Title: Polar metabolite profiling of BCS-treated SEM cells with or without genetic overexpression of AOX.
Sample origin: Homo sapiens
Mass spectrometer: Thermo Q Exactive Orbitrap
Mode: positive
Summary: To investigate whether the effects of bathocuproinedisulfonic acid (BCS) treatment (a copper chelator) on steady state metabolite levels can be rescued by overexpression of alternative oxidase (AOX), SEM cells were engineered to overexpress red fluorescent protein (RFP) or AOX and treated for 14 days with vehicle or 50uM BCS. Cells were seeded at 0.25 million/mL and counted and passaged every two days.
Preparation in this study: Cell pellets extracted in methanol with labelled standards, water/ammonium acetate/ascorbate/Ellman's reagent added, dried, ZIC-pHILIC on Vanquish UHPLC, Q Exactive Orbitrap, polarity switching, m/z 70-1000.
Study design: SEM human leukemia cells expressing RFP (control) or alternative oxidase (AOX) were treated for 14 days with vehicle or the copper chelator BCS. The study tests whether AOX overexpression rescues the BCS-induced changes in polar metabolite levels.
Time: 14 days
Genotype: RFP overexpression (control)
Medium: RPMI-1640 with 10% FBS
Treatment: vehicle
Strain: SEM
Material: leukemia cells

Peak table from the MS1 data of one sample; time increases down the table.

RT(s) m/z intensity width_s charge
380 203.102 5.6e5 19 -
380 143.081 2.4e5 33 -
380 159.091 1.6e5 21 -
380 144.080 1.3e5 18 -
380 118.065 1.2e5 25 -
380 156.077 1.1e5 21 -
380 132.081 8.6e4 21 -
380 130.065 5.9e4 16 -
380 150.064 5.1e4 10 -
380 383.216 4.8e4 40 -
380 270.147 4.7e4 15 -
380 124.023 3.6e4 9 -
381 230.175 6.1e4 49 -
383 146.060 1.8e5 21 -
383 157.078 8.5e4 19 -
383 102.058 6.8e4 22 -
383 170.060 6.4e4 13 -
383 400.241 5.5e4 64 -
383 308.117 4.4e4 10 -
384 104.053 5.5e5 21 -
384 137.045 3.7e5 21 -
384 119.081 3.3e5 37 -
384 157.071 2.3e5 22 -
384 155.075 1.8e5 19 -
384 107.065 1.4e5 21 -
384 111.059 6.6e4 18 -
384 91.039 6.0e4 13 -
384 204.106 5.8e4 15 -
384 108.060 5.0e4 16 -
384 203.062 4.9e4 9 -
384 681.475 4.7e4 39 -
384 120.070 4.4e4 7 -
384 145.985 3.6e4 33 -
386 83.060 2.8e5 154 -
386 158.076 1.1e5 18 -
386 172.067 7.3e4 19 -
386 157.064 6.3e4 13 -
386 186.112 5.8e4 56 -
386 294.226 5.3e4 18 -
386 261.242 5.2e4 47 -
386 235.169 4.5e4 42 -
386 184.038 4.4e4 29 -
386 283.189 4.3e4 47 -
386 112.075 4.3e4 48 -
386 199.133 4.0e4 24 -
387 156.065 1.7e5 21 -
387 138.054 1.6e5 12 -
387 125.071 1.2e5 146 -
387 156.081 7.6e4 21 -
389 804.937 1.3e5 39 1
389 186.076 8.9e4 27 -
389 174.112 6.2e4 40 -
389 237.196 6.0e4 40 -
389 107.070 5.2e4 53 -
389 177.054 4.2e4 62 -
390 124.024 5.7e4 10 -
390 343.294 4.0e4 32 -
390 200.037 4.0e4 38 -
390 344.205 3.8e4 9 -
390 177.148 3.7e4 38 -
392 772.963 1.0e5 36 -
392 71.085 4.5e4 34 -
392 137.096 3.9e4 44 -
393 159.076 1.3e5 16 -
393 141.066 1.3e5 18 -
393 136.105 4.4e4 33 -
393 211.133 3.8e4 36 -
395 424.943 4.2e4 26 -
395 685.196 3.7e4 38 -
395 215.139 3.6e4 14 -
396 118.122 1.8e5 21 -
396 184.108 8.8e4 41 -
396 282.119 8.6e4 14 -
396 189.993 4.5e4 29 -
396 196.133 3.9e4 9 -
398 214.071 2.0e5 35 -
398 232.081 1.6e5 26 -
398 375.006 1.5e5 36 -
398 388.985 8.7e4 39 -
398 124.024 6.6e4 14 -
398 126.091 4.0e4 45 -
398 103.955 3.9e4 36 -
398 373.998 3.8e4 26 -
398 773.965 3.7e4 21 -
398 240.152 3.7e4 39 -
399 404.959 3.8e4 14 -
401 178.122 4.5e5 29 1
401 90.091 3.3e5 17 -
401 202.017 4.6e4 42 -
402 408.969 1.6e5 39 -
402 203.175 1.4e5 15 -
402 372.990 9.7e4 30 -
402 212.103 3.9e4 11 -
402 125.096 3.7e4 30 -
402 257.149 3.6e4 15 -
404 359.011 2.3e5 38 1
404 150.112 6.1e4 32 -
407 204.134 7.0e4 20 -
407 146.045 6.9e4 69 -
407 190.012 4.1e4 8 -
